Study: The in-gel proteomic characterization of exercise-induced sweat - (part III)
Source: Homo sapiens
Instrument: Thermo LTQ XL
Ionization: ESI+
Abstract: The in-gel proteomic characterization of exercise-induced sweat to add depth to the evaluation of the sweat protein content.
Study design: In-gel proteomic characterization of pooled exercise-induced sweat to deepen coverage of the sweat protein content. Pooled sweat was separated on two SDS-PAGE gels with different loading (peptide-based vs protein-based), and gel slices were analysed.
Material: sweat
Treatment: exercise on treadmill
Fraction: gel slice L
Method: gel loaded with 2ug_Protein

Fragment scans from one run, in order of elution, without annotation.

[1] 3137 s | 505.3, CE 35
281.0   548
282.1   237
283.1   692
371.3   191
417.1   254
429.3   205
446.1   187
447.3   337
487.0   1000
488.3   171

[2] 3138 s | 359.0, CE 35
268.0   44
269.0   139
270.1   213
271.2   66
327.2   96
341.0   1000
343.0   40
358.7   98

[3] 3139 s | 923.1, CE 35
709.6   146
863.2   300
865.6   169
898.0   511
902.8   213
904.3   232
905.2   203
907.1   1000
907.9   329
909.3   461

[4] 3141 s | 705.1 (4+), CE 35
590.9   444
641.2   588
645.6   505
677.2   819
686.6   864
687.3   428
732.9   1000
768.2   547
824.6   317
874.3   576

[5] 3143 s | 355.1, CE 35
267.0   1000
284.9   163
337.1   41
339.1   49

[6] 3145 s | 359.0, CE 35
268.0   55
269.1   118
270.0   228
271.0   68
288.0   55
318.0   64
327.1   53
340.3   91
341.1   1000
358.7   73

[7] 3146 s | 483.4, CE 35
174.8   147
232.9   153
369.1   148
389.0   253
424.1   292
439.0   95
442.1   104
446.9   87
463.1   128
465.0   1000

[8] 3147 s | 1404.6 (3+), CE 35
645.0   1000
1357.5   667
1367.4   500
1373.9   484
1381.7   644
1386.4   468
1417.4   763
1476.3   748
1489.3   640
1689.7   509

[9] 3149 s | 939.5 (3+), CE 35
585.0   699
736.1   559
841.0   640
910.7   1000
922.1   783
1136.6   560
1168.8   727
1238.4   559
1282.2   657
1286.3   655

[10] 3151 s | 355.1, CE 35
267.0   1000
284.9   180
339.1   44

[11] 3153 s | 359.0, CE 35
268.1   46
269.0   152
270.1   184
271.1   73
318.1   44
327.0   118
340.4   161
341.1   1000
342.3   70
358.7   112

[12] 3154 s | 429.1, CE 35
318.9   52
341.0   1000
358.2   62
358.8   73
411.1   70

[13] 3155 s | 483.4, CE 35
233.2   180
369.5   110
389.1   159
390.1   103
423.9   255
425.0   111
439.0   131
463.1   126
465.2   1000
483.0   138

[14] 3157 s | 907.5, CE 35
825.0   315
837.1   305
850.3   419
861.7   657
870.9   469
873.0   1000
884.4   773
889.4   287
893.6   345
894.5   396

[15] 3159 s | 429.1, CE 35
319.0   62
341.0   1000
358.7   94
411.1   60

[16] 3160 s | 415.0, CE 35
321.1   45
327.0   1000
344.9   89
396.4   58
397.1   125

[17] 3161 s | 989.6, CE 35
895.3   561
926.1   813
933.1   1000
949.3   520
952.2   614
957.4   791
967.0   820
968.2   720
969.5   635
970.1   614

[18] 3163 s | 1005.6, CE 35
697.7   174
930.6   215
945.7   184
958.0   213
978.3   205
979.5   413
980.4   478
988.1   621
988.9   365
989.9   1000

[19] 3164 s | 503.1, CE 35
221.0   96
281.1   1000
298.3   64
299.0   55
341.1   133
367.0   51
415.2   251
444.1   54
484.3   112
485.1   240

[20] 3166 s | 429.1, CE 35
319.0   59
341.1   1000
358.6   97
410.4   46
411.1   71

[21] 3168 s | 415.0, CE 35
321.0   48
327.0   1000
344.7   136
396.3   51
397.1   145

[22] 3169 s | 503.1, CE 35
221.1   97
281.0   1000
298.7   81
341.2   96
389.1   56
409.0   62
415.2   272
444.1   55
484.3   66
485.1   224

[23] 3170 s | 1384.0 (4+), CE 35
1343.4   636
1346.5   762
1353.4   613
1356.3   729
1361.2   1000
1429.4   623
1472.7   920
1538.6   634
1556.3   647
1865.5   613

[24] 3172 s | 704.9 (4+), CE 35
585.1   628
645.4   776
676.9   588
686.1   950
687.1   1000
732.6   649
768.1   695
824.6   689
874.3   756
909.6   358

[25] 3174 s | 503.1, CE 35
221.1   100
281.1   1000
298.3   56
341.0   110
415.2   195
443.8   63
484.4   91
485.1   173

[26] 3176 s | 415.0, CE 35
327.0   1000
344.9   110
397.0   142
399.2   51

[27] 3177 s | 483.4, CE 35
233.0   95
369.0   235
389.0   224
424.0   290
425.1   94
442.0   113
446.9   117
463.1   125
465.0   1000
466.0   190

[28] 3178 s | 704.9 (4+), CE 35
591.1   675
641.1   464
676.9   602
684.8   575
686.0   552
687.1   923
732.8   998
768.0   547
824.7   1000
874.1   566

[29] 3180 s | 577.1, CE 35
221.1   219
281.2   303
355.2   421
415.2   188
462.7   244
480.3   184
541.1   203
558.3   663
559.2   1000
560.4   226

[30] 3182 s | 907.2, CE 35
833.7   313
850.4   209
861.8   467
865.0   225
873.0   627
882.6   334
884.2   1000
888.7   335
889.6   216
892.7   368

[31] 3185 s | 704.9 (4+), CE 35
504.1   357
526.6   434
590.1   597
591.1   365
645.0   909
686.1   789
687.1   1000
732.7   568
768.0   716
824.7   876

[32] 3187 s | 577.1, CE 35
221.1   415
281.2   278
355.2   537
415.2   300
463.0   449
483.1   575
517.0   301
531.0   407
558.5   931
559.2   1000

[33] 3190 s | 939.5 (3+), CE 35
824.9   865
916.7   765
918.6   678
921.2   1000
995.2   654
1000.9   660
1006.2   656
1074.3   749
1125.7   654
1452.2   768

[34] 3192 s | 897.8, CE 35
669.5   907
777.8   427
798.5   969
818.3   558
850.3   482
864.5   422
869.6   537
878.0   568
879.5   1000
882.5   443

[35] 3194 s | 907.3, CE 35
837.3   541
860.9   762
861.7   1000
871.1   486
873.1   819
882.9   949
883.8   435
884.7   563
888.0   472
894.6   410

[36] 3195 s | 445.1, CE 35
341.1   203
351.0   73
386.1   59
401.1   57
408.9   60
425.0   42
427.1   462
429.1   1000

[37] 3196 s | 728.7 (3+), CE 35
615.1   137
668.8   137
669.9   137
710.6   298
797.3   239
861.6   304
905.5   316
978.9   1000
979.7   179
1036.8   139

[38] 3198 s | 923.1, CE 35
808.2   240
809.2   198
842.5   271
859.2   166
893.5   283
898.2   541
899.1   1000
902.6   204
904.7   411
907.2   440

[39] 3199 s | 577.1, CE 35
221.1   226
355.2   457
415.1   226
463.0   380
517.1   267
518.0   457
533.0   302
540.9   284
558.6   530
559.2   1000

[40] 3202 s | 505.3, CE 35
281.1   688
282.3   388
283.2   1000
417.2   377
446.0   325
447.3   382
468.6   241
486.7   908
487.3   744
489.1   251

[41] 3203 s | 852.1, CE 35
513.9   269
771.4   590
793.0   411
820.9   433
826.9   376
829.2   675
830.7   260
833.3   440
834.2   1000
838.0   420

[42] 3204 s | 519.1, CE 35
281.1   666
425.5   343
460.0   304
474.7   240
478.0   379
482.9   296
500.5   1000
501.2   746
502.1   263
503.1   292

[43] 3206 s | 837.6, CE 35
778.1   557
783.6   1000
794.0   808
804.8   417
807.4   484
809.0   770
813.0   393
819.3   757
823.3   342
825.0   382

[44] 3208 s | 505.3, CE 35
281.0   702
282.0   287
283.0   1000
391.2   243
410.7   214
417.0   427
446.0   312
447.4   269
487.1   999
488.1   317

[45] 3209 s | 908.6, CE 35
760.2   384
861.9   1000
865.7   394
871.5   464
872.5   411
873.3   746
884.5   545
885.9   654
890.5   797
896.6   363

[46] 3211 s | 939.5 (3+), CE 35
677.1   580
803.4   602
825.1   864
879.9   603
893.4   646
894.3   579
919.3   1000
1091.5   911
1236.9   578
1285.8   709

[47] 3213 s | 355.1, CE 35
267.0   1000
285.0   175
339.2   43

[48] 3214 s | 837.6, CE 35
783.1   1000
792.2   238
794.0   787
804.0   285
807.2   251
817.6   298
819.1   458
821.0   268
823.4   385
825.3   229

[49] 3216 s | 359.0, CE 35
268.1   55
269.1   116
270.0   160
271.1   88
327.1   80
341.0   1000
358.8   50

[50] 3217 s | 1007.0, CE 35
892.1   102
957.3   145
970.2   149
972.9   115
979.3   1000
980.1   527
985.1   214
989.6   671
990.4   206
992.3   139

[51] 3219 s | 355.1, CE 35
267.1   1000
285.0   177
339.1   48

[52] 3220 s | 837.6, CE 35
778.1   335
783.5   491
793.7   1000
799.2   395
803.9   887
809.1   378
811.2   410
813.0   505
819.2   510
824.7   639

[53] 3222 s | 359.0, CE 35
268.0   52
269.1   135
270.1   268
271.1   48
287.0   40
314.7   47
318.0   42
327.1   80
341.0   1000

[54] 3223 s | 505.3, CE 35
281.0   416
282.0   176
283.1   496
391.1   132
416.9   434
445.8   218
464.1   134
469.0   204
487.1   1000
488.2   171

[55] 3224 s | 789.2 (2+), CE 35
729.1   201
730.0   336
731.5   186
753.0   480
770.3   491
771.2   1000
839.5   283
876.4   246
881.9   198
939.0   196

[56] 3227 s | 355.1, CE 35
267.0   1000
284.9   161
337.1   48
339.1   46

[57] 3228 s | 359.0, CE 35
268.1   49
269.0   133
270.0   225
271.0   78
287.1   50
327.0   89
341.0   1000
342.0   45

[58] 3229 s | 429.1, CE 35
319.0   70
341.0   1000
358.6   94
411.0   81

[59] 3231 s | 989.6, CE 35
909.0   574
942.5   561
957.3   942
959.3   901
965.8   443
969.6   1000
971.2   710
972.0   501
976.5   546
977.8   374

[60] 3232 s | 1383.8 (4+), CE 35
1283.8   517
1295.2   512
1346.2   1000
1356.9   789
1430.1   511
1432.8   538
1450.3   607
1489.6   567
1501.1   574
1538.3   831
